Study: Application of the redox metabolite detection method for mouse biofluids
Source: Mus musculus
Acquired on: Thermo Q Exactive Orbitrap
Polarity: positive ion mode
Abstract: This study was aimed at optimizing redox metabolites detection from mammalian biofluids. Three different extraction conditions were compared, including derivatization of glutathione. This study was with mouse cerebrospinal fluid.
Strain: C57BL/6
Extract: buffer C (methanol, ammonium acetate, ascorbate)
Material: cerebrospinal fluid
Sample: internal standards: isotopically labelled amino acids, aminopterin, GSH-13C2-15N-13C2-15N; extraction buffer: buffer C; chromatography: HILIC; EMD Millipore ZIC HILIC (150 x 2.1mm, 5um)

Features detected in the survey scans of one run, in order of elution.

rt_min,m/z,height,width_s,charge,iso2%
18.87,198.962,1.7e4,18,-,-
18.90,422.864,5.4e4,57,-,-
18.90,378.874,5.2e4,74,-,-
18.90,102.013,4.0e4,145,-,-
18.90,311.164,2.0e4,30,-,-
18.90,266.914,1.9e4,36,-,-
18.90,460.822,1.8e4,36,-,-
18.93,139.018,7.0e4,9,-,-
18.93,184.920,2.6e4,27,-,-
18.93,133.101,2.2e4,142,-,-
18.93,462.857,1.9e4,21,-,-
18.93,237.169,1.8e4,17,-,-
18.93,133.065,1.7e4,36,-,-
18.95,362.897,9.9e4,42,-,-
18.95,322.879,4.4e4,20,-,-
18.95,128.071,2.5e4,98,-,-
18.95,187.096,2.5e4,24,-,-
18.95,550.217,2.4e4,149,-,-
18.95,444.846,1.7e4,41,-,-
18.98,186.196,3.4e4,77,-,-
18.98,384.879,2.7e4,12,-,-
18.98,223.096,2.2e4,23,-,-
18.98,167.143,1.7e4,21,-,-
19.00,186.944,1.1e5,68,-,-
19.00,400.856,4.3e4,47,-,-
19.00,202.068,3.1e4,12,-,-
19.00,183.149,2.1e4,14,-,-
19.00,280.911,2.0e4,11,-,-
19.00,760.218,1.9e4,26,-,-
19.00,199.133,1.9e4,33,-,-
19.00,155.081,1.8e4,14,-,-
19.00,127.050,1.7e4,29,-,-
19.03,284.920,4.6e4,23,-,-
19.03,250.891,3.9e4,32,-,-
19.03,366.869,3.8e4,18,-,-
19.03,422.838,2.9e4,14,-,-
19.03,280.923,2.5e4,12,-,-
19.03,202.933,2.4e4,41,-,-
19.03,428.843,2.0e4,6,-,-
19.03,186.912,1.7e4,14,-,-
